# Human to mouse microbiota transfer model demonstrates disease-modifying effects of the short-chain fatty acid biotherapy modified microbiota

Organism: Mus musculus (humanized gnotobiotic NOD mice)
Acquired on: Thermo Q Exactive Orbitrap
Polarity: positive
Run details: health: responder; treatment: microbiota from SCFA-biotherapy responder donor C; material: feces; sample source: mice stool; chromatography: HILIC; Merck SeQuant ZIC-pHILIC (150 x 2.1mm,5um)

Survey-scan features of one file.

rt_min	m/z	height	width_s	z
7.80	239.1029	2.8e6	23	-
7.80	337.1397	2.0e6	24	-
7.80	224.1128	1.8e6	13	-
7.80	311.1246	1.4e6	10	-
7.80	371.1939	1.3e6	15	-
7.80	208.0611	1.3e6	8	-
7.80	160.1335	1.2e6	7	-
7.80	245.1223	1.1e6	15	-
7.80	467.2876	1.0e6	9	-
7.82	298.1276	4.3e6	34	-
7.82	255.1341	4.1e6	22	-
7.82	316.1908	3.3e6	14	-
7.82	221.0913	2.5e6	18	-
7.82	234.0879	2.0e6	14	-
7.82	193.1088	1.3e6	10	-
7.82	343.1592	1.1e6	6	-
7.83	493.1413	5.2e6	13	1
7.83	166.0867	4.4e6	18	-
7.83	233.1026	2.9e6	28	-
7.83	181.0977	1.7e6	21	-
7.83	383.2182	1.4e6	11	-
7.85	184.0974	4.7e6	29	-
7.85	182.0487	1.5e6	12	-
7.85	383.1567	1.3e6	10	-
7.85	191.1114	1.0e6	7	-
7.85	204.0775	1.0e6	10	-
7.86	288.1443	3.8e6	42	-
7.86	346.1498	2.2e6	25	-
7.86	267.0977	1.6e6	47	-
7.86	241.1287	1.2e6	12	-
7.88	151.0618	5.6e6	11	-
7.88	294.1325	3.8e6	27	-
7.88	205.0978	2.0e6	29	-
7.88	282.1462	1.2e6	18	-
7.89	322.2130	2.8e6	58	-
7.89	269.1619	2.2e6	19	-
7.89	399.1884	1.7e6	21	-
7.89	327.1024	1.7e6	23	-
7.89	263.1135	1.3e6	14	-
7.89	354.1187	1.0e6	7	-
7.91	260.0920	3.1e6	16	-
7.91	190.0869	1.6e6	14	-
7.91	268.1545	1.5e6	31	-
7.91	298.1433	1.3e6	8	-
7.91	235.0605	1.2e6	13	-
7.91	175.0969	1.1e6	14	-
7.91	210.1339	1.1e6	13	-
7.92	238.1442	4.2e6	16	-
7.92	237.0986	3.7e6	10	-
7.92	359.1811	1.8e6	24	-
7.92	331.1502	1.4e6	40	-
7.92	282.1093	1.3e6	26	-
7.92	433.1989	1.1e6	8	-
7.94	333.1577	3.2e6	17	-
7.94	280.1401	2.0e6	13	-
7.94	134.0814	1.8e6	17	-
7.94	285.0952	1.5e6	15	-
7.94	110.0602	1.3e6	28	-
7.94	270.1097	1.2e6	15	-
7.94	279.1087	1.1e6	19	-
7.94	432.1502	1.1e6	24	-
7.95	271.1285	4.9e6	37	-
7.95	198.0875	3.4e6	14	-
7.95	322.1276	2.6e6	34	-
7.95	173.0926	2.3e6	13	-
7.95	120.0559	2.2e6	11	-
7.95	397.1132	2.1e6	34	-
7.95	261.1450	1.9e6	65	-
7.95	349.1401	1.5e6	40	-
7.95	234.0435	1.5e6	10	-
7.95	196.0614	1.3e6	36	-
7.95	157.0975	1.3e6	14	-
7.95	180.1024	1.2e6	26	-
7.95	556.1563	1.1e6	17	-
7.95	223.0605	1.1e6	5	-
7.97	293.0636	5.5e6	15	-
7.97	245.1028	3.5e6	22	-
7.97	209.1029	2.1e6	25	-
7.97	210.0874	1.4e6	12	-
7.98	224.0594	4.0e6	20	-
7.98	300.1434	3.5e6	41	-
7.98	301.0858	3.1e6	21	-
7.98	124.0298	1.7e6	6	-
7.98	207.0757	1.6e6	24	-
7.98	250.0712	1.3e6	9	-
7.98	138.0553	1.1e6	6	-
8.00	220.1085	1.9e6	28	-
8.00	484.1220	1.9e6	14	-
8.01	252.0864	5.0e6	60	-
8.01	276.1082	3.7e6	27	-
8.01	460.2394	1.6e6	14	-
8.01	334.1415	1.5e6	17	-
8.01	201.1240	1.4e6	84	-
8.01	318.1550	1.3e6	33	-
8.01	124.0563	1.1e6	8	-
8.03	194.1181	3.1e6	19	-
8.03	330.1007	2.0e6	18	-
8.03	211.1188	1.7e6	14	-
8.03	154.0614	1.6e6	17	-
8.03	408.2140	1.5e6	26	-
8.03	294.1187	1.3e6	49	-
8.03	227.0921	1.0e6	74	-
8.05	128.0495	5.4e6	14	-
8.05	383.1234	1.8e6	12	-
8.05	360.1918	1.5e6	48	-
8.05	148.0972	1.4e6	17	-
8.05	286.1770	1.3e6	31	-
8.05	406.2071	1.2e6	12	-
8.05	227.1284	1.2e6	74	-
8.06	189.0875	5.2e6	14	-
8.06	405.1061	5.2e6	11	-
8.06	268.1042	2.7e6	13	-
8.06	115.0504	1.8e6	15	-
8.06	639.3229	1.3e6	6	-
8.06	195.1232	1.3e6	14	-
8.06	319.1005	1.1e6	14	-
8.06	286.1078	1.0e6	15	-
8.08	265.1181	3.3e6	67	-
8.08	213.1074	2.6e6	44	-
8.08	217.0711	1.7e6	31	-
8.08	578.3303	1.4e6	49	-
8.08	296.1685	1.3e6	6	-
8.08	303.2282	1.2e6	16	-
8.09	192.0516	2.6e6	10	-
8.09	169.0764	2.4e6	14	-
8.09	414.1395	2.2e6	19	-
8.09	132.0444	2.0e6	14	-
8.09	118.0653	2.0e6	14	-
8.09	270.1537	1.7e6	26	-
8.09	230.0218	1.5e6	12	-
8.09	381.1121	1.4e6	13	-
8.09	195.1133	1.4e6	17	-
8.09	186.0961	1.4e6	24	-
8.09	701.4934	1.2e6	37	-
8.09	302.1725	1.2e6	15	-
8.09	424.2233	1.1e6	7	-
8.11	629.2779	2.2e6	18	-
8.11	435.1779	1.5e6	43	-
8.11	406.1096	1.4e6	11	-
8.11	285.1240	1.2e6	11	-
8.11	287.1023	1.1e6	18	-
8.11	306.0978	1.1e6	26	-
8.12	239.1391	4.4e6	24	-
8.12	219.1343	4.0e6	36	-
8.12	164.1074	2.2e6	16	-
8.12	257.1019	2.2e6	21	-
8.12	130.0865	1.9e6	33	-
8.12	378.1729	1.9e6	17	-
8.12	150.0553	1.5e6	17	-
8.12	378.1183	1.4e6	47	-
8.12	495.2464	1.2e6	15	-
8.12	138.0551	1.1e6	5	-
8.12	217.1080	1.0e6	48	-
8.14	186.0767	5.2e6	39	-
8.14	168.0659	3.9e6	22	-
8.15	228.1235	5.0e6	54	-
8.15	236.1284	1.7e6	25	-
8.15	290.1721	1.6e6	32	-
8.15	113.0347	1.3e6	10	-
8.15	354.1546	1.3e6	31	-
8.15	280.1294	1.2e6	8	-
8.17	377.1712	5.6e6	14	-
8.17	150.0916	3.5e6	19	-
8.17	260.0780	2.1e6	15	-
8.17	228.1347	2.0e6	16	-
8.17	361.2853	1.4e6	49	-
8.17	338.1720	1.3e6	23	-
8.17	399.1781	1.2e6	15	-
8.17	291.1340	1.1e6	68	-
8.18	346.1769	2.6e6	24	-
8.18	228.0983	2.3e6	25	-
8.18	259.0762	2.0e6	26	-
8.18	264.0860	1.8e6	28	-
8.18	141.0662	1.6e6	24	-
8.18	478.2390	1.3e6	22	-
8.20	617.4069	2.1e6	23	-
8.20	168.1024	1.2e6	8	-
8.21	304.1654	2.9e6	15	-
8.21	248.1033	1.9e6	54	-
8.21	171.0850	1.7e6	42	-
8.23	313.1188	3.8e6	17	-
8.23	466.1936	1.7e6	22	-
8.23	336.1206	1.7e6	38	-
8.23	326.1599	1.2e6	6	-
8.24	133.0321	2.9e6	14	-
8.24	344.1332	2.6e6	47	-
8.24	328.1379	2.6e6	83	-
8.24	324.2041	1.0e6	10	-
8.26	224.1398	4.6e6	30	-
8.26	322.1768	3.8e6	17	-
8.26	441.1868	3.1e6	38	-
8.26	397.1720	1.7e6	42	-
8.26	364.1600	1.1e6	11	-
8.26	401.0983	1.0e6	11	-
8.26	335.1488	1.0e6	10	-
8.27	371.1961	1.7e6	28	-
8.27	246.1131	1.5e6	17	-
8.27	169.0976	1.2e6	16	-
8.27	259.1657	1.0e6	16	-
8.27	421.2459	1.0e6	15	-
8.29	252.1093	2.8e6	15	-
8.29	167.0820	1.4e6	37	-
8.29	199.0801	1.2e6	15	-
8.30	159.0849	3.7e6	38	-
8.30	335.1735	2.6e6	15	-
8.30	273.1095	1.6e6	27	-
8.30	307.2021	1.6e6	35	-
8.30	301.1763	1.5e6	54	-
8.30	132.0845	1.1e6	10	-
8.30	402.1514	1.1e6	16	-
8.32	352.1992	5.5e6	19	1
8.32	258.0799	1.4e6	28	-
8.32	331.1660	1.3e6	28	-
8.32	204.0665	1.1e6	18	-
8.32	696.5377	1.0e6	32	-
8.33	241.1182	5.2e6	35	-
8.33	200.1035	2.4e6	13	-
8.33	375.1745	2.1e6	25	-
8.33	408.2138	1.4e6	17	-
8.35	276.1449	3.7e6	33	-
8.35	300.1049	2.7e6	20	-
8.35	351.1544	2.4e6	30	-
8.35	287.1604	2.4e6	109	-
8.35	263.1396	2.2e6	23	-
8.35	264.1451	1.9e6	8	-
8.35	357.1658	1.5e6	53	-
8.35	222.0984	1.4e6	28	-
8.35	295.1503	1.2e6	15	-
8.35	143.0819	1.2e6	26	-
8.35	291.1076	1.1e6	14	-
8.35	240.1349	1.1e6	12	-
8.36	260.1610	3.7e6	54	-
8.36	370.1487	2.6e6	50	-
8.36	317.1379	1.5e6	17	-
8.38	282.1328	4.1e6	58	-
8.38	289.1401	2.7e6	29	-
8.38	226.0827	1.3e6	33	-
8.39	178.1070	3.5e6	16	-
8.39	182.1181	3.0e6	11	-
8.39	209.0564	2.0e6	16	-
8.39	112.0758	1.9e6	45	-
8.39	274.1408	1.8e6	14	-
8.39	319.2023	1.4e6	17	-
8.39	354.2141	1.2e6	11	-
8.39	274.0924	1.1e6	23	-
8.39	199.0633	1.1e6	10	-
8.41	306.1187	2.2e6	23	-
8.42	187.0607	1.7e6	24	-
8.42	380.1928	1.5e6	16	-
8.42	373.2335	1.2e6	61	-
8.44	401.1161	5.3e6	13	-
8.44	252.0985	2.0e6	22	-
8.44	315.1544	1.9e6	74	-
8.44	194.0930	1.7e6	12	-
8.44	129.0549	1.2e6	56	-
8.44	409.1684	1.2e6	14	-
8.44	225.0763	1.1e6	15	-
8.45	152.0346	2.2e6	15	-
8.47	319.1497	1.1e6	22	-
8.48	292.1175	2.7e6	16	-
8.48	169.0613	2.2e6	14	-
8.48	296.1341	2.2e6	19	-
8.48	209.1290	1.1e6	33	-
8.48	302.1600	1.0e6	28	-
8.50	238.0828	2.4e6	15	-
8.51	243.0869	5.1e6	23	-
8.51	239.0755	2.0e6	15	-
8.51	337.2124	1.4e6	17	-
8.51	263.1131	1.2e6	15	-
8.51	157.0864	1.1e6	27	-
8.53	235.1020	1.4e6	16	-
8.54	152.0709	4.7e6	15	-
8.54	246.1454	1.9e6	52	-
8.54	336.1566	1.5e6	23	-
8.54	332.1977	1.2e6	33	-
8.54	118.0865	1.2e6	55	-
8.56	320.1335	3.2e6	33	-
8.56	305.1246	1.0e6	23	-
8.57	250.0944	3.1e6	16	-
8.57	376.1955	2.3e6	16	-
8.57	342.1185	1.7e6	78	-
8.57	285.0948	1.2e6	24	-
8.57	359.1611	1.1e6	33	-
8.57	429.1661	1.1e6	17	-
8.57	322.1277	1.0e6	15	-
8.57	396.2077	1.0e6	12	-
8.59	309.1078	1.5e6	18	-
8.59	243.1066	1.5e6	29	-
8.59	232.1081	1.4e6	22	-
8.59	329.1703	1.2e6	7	-
8.59	166.0503	1.1e6	15	-
8.59	257.0864	1.1e6	15	-
8.59	265.1384	1.1e6	12	-
8.61	204.1236	5.6e6	76	1
8.61	268.1295	2.3e6	17	-
8.61	416.2137	2.0e6	13	-
8.61	241.1024	1.1e6	21	-
8.61	359.1817	1.0e6	48	-
8.62	289.1186	3.5e6	18	-
8.62	231.1060	3.3e6	17	-
8.62	327.1696	1.5e6	22	-
8.62	309.1813	1.2e6	20	-
8.62	253.1550	1.2e6	11	-
8.62	423.1771	1.1e6	13	-
8.64	170.0924	2.6e6	19	-
8.64	338.1833	2.0e6	13	-
8.64	399.1887	1.6e6	22	-
8.64	335.1240	1.4e6	56	-
8.64	440.1769	1.3e6	15	-
8.64	364.1595	1.1e6	19	-
8.65	325.1757	4.9e6	19	-
8.65	275.1245	1.1e6	30	-
8.65	238.1288	1.0e6	18	-
8.65	421.1615	1.0e6	34	-
8.67	278.1244	2.2e6	80	-
8.67	144.9825	1.5e6	138	-
8.67	218.0487	1.3e6	15	-
8.67	266.1868	1.0e6	17	-
8.68	301.1394	2.9e6	63	-
8.68	388.1598	1.5e6	56	-
8.68	272.1253	1.1e6	36	-
8.68	186.1130	1.0e6	10	-
8.70	284.1488	4.7e6	51	-
8.70	395.2034	3.9e6	57	-
8.70	289.0926	2.5e6	22	-
8.70	216.0982	2.4e6	14	-
8.70	268.1045	1.9e6	15	-
8.70	172.1086	1.6e6	15	-
8.70	191.0821	1.5e6	27	-
8.70	268.0934	1.2e6	27	-
8.71	184.0610	3.6e6	19	-
8.71	196.1085	2.1e6	19	-
8.71	158.0926	1.9e6	15	-
8.71	318.1554	1.8e6	21	-
8.71	259.2022	1.4e6	16	-
8.71	280.1546	1.2e6	27	-
8.71	367.1068	1.2e6	10	-
8.71	361.1755	1.1e6	5	-
8.71	329.1834	1.0e6	16	-
8.73	188.0381	5.1e6	17	-
8.73	164.0922	4.7e6	15	-
8.73	199.1083	4.5e6	16	-
8.73	175.0830	4.0e6	13	-
8.73	98.0601	2.3e6	14	-
8.73	197.0652	1.4e6	14	-
8.73	362.1801	1.4e6	36	-
8.73	341.1479	1.3e6	16	-
8.73	155.0819	1.3e6	41	-
8.74	221.1218	4.5e6	37	-
8.74	448.2197	3.0e6	15	-
8.74	401.2079	1.7e6	16	-
8.74	334.1496	1.5e6	86	-
8.74	179.0819	1.4e6	27	-
8.74	283.1776	1.2e6	10	-
8.74	433.1994	1.1e6	46	-
8.76	181.0978	1.2e6	33	-
8.77	211.1081	3.4e6	51	-
8.77	302.1230	2.5e6	48	-
8.77	382.1130	2.2e6	23	-
8.77	197.1292	1.2e6	15	-
8.77	216.0694	1.1e6	15	-
8.77	227.1124	1.0e6	31	-
8.79	344.1988	2.2e6	19	1
8.79	334.1765	1.5e6	29	-
8.79	203.0557	1.5e6	19	-
8.80	225.1237	3.8e6	21	-
8.80	173.1007	2.0e6	19	-
8.80	231.1239	1.9e6	18	-
8.80	385.1417	1.3e6	43	-
8.80	386.1443	1.2e6	50	-
8.80	243.1178	1.2e6	26	-
8.80	193.0978	1.1e6	22	-
8.82	281.0773	1.6e6	30	-
8.82	465.1899	1.5e6	27	-
8.82	331.1296	1.4e6	82	-
8.83	300.1053	2.5e6	19	-
8.83	313.1526	2.3e6	15	-
8.83	244.0989	2.2e6	15	-
8.83	435.2351	1.6e6	17	-
8.83	356.1825	1.2e6	4	-
8.83	367.1868	1.2e6	35	-
8.83	250.0714	1.1e6	37	-
8.83	338.1390	1.1e6	35	-
8.85	128.0708	3.5e6	65	-
8.85	280.1292	3.5e6	15	-
8.85	407.1925	2.1e6	20	-
8.85	294.1559	2.0e6	36	-
8.85	204.0444	1.7e6	12	-
8.85	450.2262	1.6e6	13	-
8.86	316.1382	2.3e6	72	-
8.86	126.0916	2.1e6	22	-
8.86	167.0455	1.7e6	17	-
8.86	225.0872	1.6e6	21	-
8.86	332.1335	1.5e6	44	-
8.86	136.0760	1.2e6	18	-
8.86	472.2089	1.0e6	12	-
8.89	465.2713	1.2e6	24	-
8.89	290.1747	1.1e6	22	-
8.91	204.0871	3.9e6	20	-
8.91	859.1915	1.4e6	21	-
